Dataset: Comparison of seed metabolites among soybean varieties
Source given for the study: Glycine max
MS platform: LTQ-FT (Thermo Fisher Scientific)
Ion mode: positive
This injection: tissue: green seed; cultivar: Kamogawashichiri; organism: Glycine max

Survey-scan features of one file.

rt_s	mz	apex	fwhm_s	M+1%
2636	975.546	1.1e3	21	-
2636	685.417	9.4e2	20	-
2638	956.644	1.1e3	24	-
2638	379.029	9.9e2	45	-
2641	1118.774	3.3e3	41	-
2643	376.019	2.5e3	41	-
2643	1123.765	1.4e3	43	-
2643	810.460	9.7e2	223	-
2646	378.039	3.5e3	10	-
2646	1132.651	1.1e3	105	89
2648	338.334	1.8e3	42	38
2648	570.827	8.9e2	10	-
2651	551.352	2.0e3	42	-
2656	540.947	3.3e3	54	-
2656	811.920	1.9e3	10	-
2656	266.233	1.4e3	28	-
2656	235.169	9.6e2	52	-
2658	378.016	2.6e3	49	-
2658	338.350	2.2e3	43	-
2658	117.589	1.0e3	73	-
2661	338.346	2.7e3	68	-
2661	1126.692	1.1e3	26	-
2661	810.326	9.7e2	183	101
2666	1123.707	5.2e3	34	-
2666	338.335	1.8e3	44	-
2666	609.229	1.3e3	52	-
2666	1133.795	1.1e3	79	-
2666	1103.753	9.9e2	13	-
2669	235.177	2.9e3	80	-
2669	810.371	1.9e3	150	-
2669	611.288	1.6e3	34	-
2669	609.242	1.0e3	79	-
2671	382.029	1.2e3	47	-
2674	858.559	1.9e3	47	-
2674	377.033	1.1e3	13	-
2674	810.963	1.0e3	31	-
2674	810.897	9.4e2	21	-
2679	338.326	1.1e3	37	-
2682	1124.710	3.3e3	53	-
2682	236.184	2.3e3	11	-
2682	1123.782	1.7e3	62	-
2682	1120.755	1.7e3	49	-
2682	746.506	1.6e3	32	-
2682	810.390	1.1e3	21	-
2682	685.514	1.0e3	73	-
2682	810.349	9.9e2	93	-
2682	686.453	8.8e2	55	-
2687	702.507	5.3e3	451	-
2687	541.280	2.6e3	16	-
2687	1103.752	8.7e2	32	-
2690	609.294	2.8e3	144	-
2690	377.043	1.9e3	30	-
2695	509.287	3.6e3	30	-
2695	686.520	2.6e3	40	50
2695	378.016	2.4e3	11	-
2695	1132.707	1.7e3	40	-
2698	304.641	1.3e3	71	-
2698	810.393	1.3e3	86	-
2698	716.524	1.1e3	100	-
2698	376.053	1.0e3	104	-
2701	1124.711	3.0e3	11	33
2701	1102.832	1.0e3	74	-
2701	235.186	1.0e3	14	-
2701	760.513	9.8e2	19	-
2701	1126.688	9.2e2	36	-
2703	378.046	1.4e3	106	-
2706	540.612	4.0e3	118	-
2706	1139.566	1.5e3	121	-
2706	728.523	1.4e3	125	-
2706	839.497	1.2e3	54	-
2706	559.854	1.0e3	25	-
2706	378.051	9.5e2	25	-
2709	703.510	2.9e3	129	-
2714	686.484	5.1e3	335	-
2714	609.267	1.6e3	168	38
2714	1120.696	9.8e2	14	-
2714	674.440	8.7e2	33	-
2717	378.016	2.6e3	31	16
2717	1104.707	1.1e3	50	-
2717	117.589	9.7e2	61	-
2717	559.342	9.2e2	66	-
2720	810.942	1.3e3	33	-
2720	1101.829	1.1e3	113	-
2720	1118.551	1.1e3	262	-
2723	551.853	1.6e3	109	-
2723	380.023	1.3e3	74	-
2723	1119.602	8.4e2	75	-
2726	1119.862	8.5e2	28	-
2728	1494.607	1.6e3	92	-
2728	1119.645	1.2e3	28	-
2728	708.469	8.6e2	50	-
2731	377.041	2.3e3	86	-
2734	740.534	1.4e3	25	-
2734	810.961	1.1e3	22	-
2734	1119.556	9.2e2	130	-
2737	1132.870	8.8e2	25	-
2739	378.016	2.2e3	19	-
2739	573.488	1.3e3	103	-
2739	1133.792	1.3e3	33	-
2739	1141.707	9.1e2	47	-
2739	378.050	8.8e2	28	-
2742	1124.711	2.7e3	33	46
2742	1118.644	1.5e3	36	-
2742	687.452	1.0e3	17	-
2745	378.045	1.3e3	44	-
2745	561.820	1.2e3	95	-
2745	811.375	1.1e3	91	-
2748	189.015	1.2e3	39	-
2750	1123.709	4.4e3	64	-
2750	540.947	3.1e3	64	-
2750	1118.776	2.9e3	39	-
2750	376.019	2.3e3	80	-
2750	686.448	2.3e3	33	-
2750	811.920	2.0e3	28	-
2750	1125.742	9.8e2	64	-
2750	1147.757	9.3e2	39	-
2753	1120.757	1.7e3	28	-
2753	377.032	1.1e3	39	-
2753	607.265	9.4e2	31	-
2756	1118.599	1.0e3	135	-
2756	379.030	9.0e2	93	-
2759	1104.707	1.4e3	25	-
2759	266.232	9.8e2	61	-
2762	932.630	3.9e3	47	-
2762	308.001	1.3e3	89	-
2764	754.555	2.1e3	53	-
2764	376.010	1.0e3	19	-
2767	591.498	2.3e3	50	-
2773	1119.693	3.7e3	31	-
2773	753.553	3.5e3	50	-
2773	378.039	3.4e3	25	-
2773	787.604	1.4e3	44	-
2775	754.539	8.6e2	20	-
2775	571.473	8.4e2	28	-
2778	933.634	2.7e3	53	-
2778	541.281	2.4e3	89	-
2778	810.888	8.6e2	28	-
2778	378.050	8.4e2	47	-
2781	435.251	4.4e3	31	24
2781	1139.698	2.3e3	146	-
2781	626.279	1.1e3	31	-
2781	810.962	1.1e3	14	-
2781	188.017	1.0e3	89	-
2784	1124.711	3.0e3	22	-
2784	378.029	2.0e3	409	-
2787	710.484	1.2e3	17	-
2789	1133.646	9.2e2	17	-
2792	1120.697	1.5e3	47	-
2792	1140.704	1.5e3	39	-
2792	377.044	1.4e3	39	-
2792	1121.732	1.3e3	111	-
2792	810.394	9.7e2	47	-
2792	310.310	9.6e2	28	-
2792	1103.789	8.3e2	20	-
2795	1101.642	1.6e3	56	-
2795	1133.836	1.2e3	104	-
2798	378.030	2.1e3	28	-
2801	117.589	8.8e2	26	-
2801	688.498	8.6e2	20	-
2803	1119.603	1.1e3	31	-
2809	1135.751	1.5e3	36	-
2809	712.515	1.0e3	33	-
2815	1119.750	3.8e3	25	-
2815	1125.715	1.4e3	37	-
2815	609.268	1.3e3	31	-
2815	712.571	9.2e2	30	-
2818	712.501	1.9e3	42	41
2818	382.030	1.3e3	46	-
2818	376.049	9.6e2	25	-
2818	959.652	8.6e2	16	-
2820	378.016	2.4e3	31	-
2823	1118.777	2.6e3	258	74
2826	381.036	2.2e3	165	-
2826	1118.639	1.7e3	69	-
2826	559.343	1.1e3	76	-
2826	569.823	1.0e3	34	-
2826	716.523	1.0e3	52	-
2826	1133.659	9.5e2	39	-
2826	1102.580	9.3e2	58	-
2828	1132.708	2.3e3	54	-
2828	1119.864	1.4e3	54	-
2834	188.017	9.5e2	59	-
2836	117.589	1.1e3	60	-
2842	1118.861	1.3e3	40	-
2842	1125.557	1.1e3	24	-
2844	632.393	2.0e3	23	55
2844	958.648	1.2e3	24	-
2844	685.463	9.5e2	27	-
2844	685.433	9.2e2	18	-
2847	392.290	3.3e3	10	-
2847	599.409	1.7e3	31	-
2847	391.262	1.1e3	12	-
2849	704.523	9.5e2	15	-
2852	745.502	4.2e3	300	-
2852	1123.818	1.6e3	44	-
2852	391.301	1.3e3	34	-
2852	1139.523	1.1e3	62	-
2854	999.561	1.6e3	46	-
2854	195.640	1.6e3	31	-
2854	377.044	1.6e3	29	-
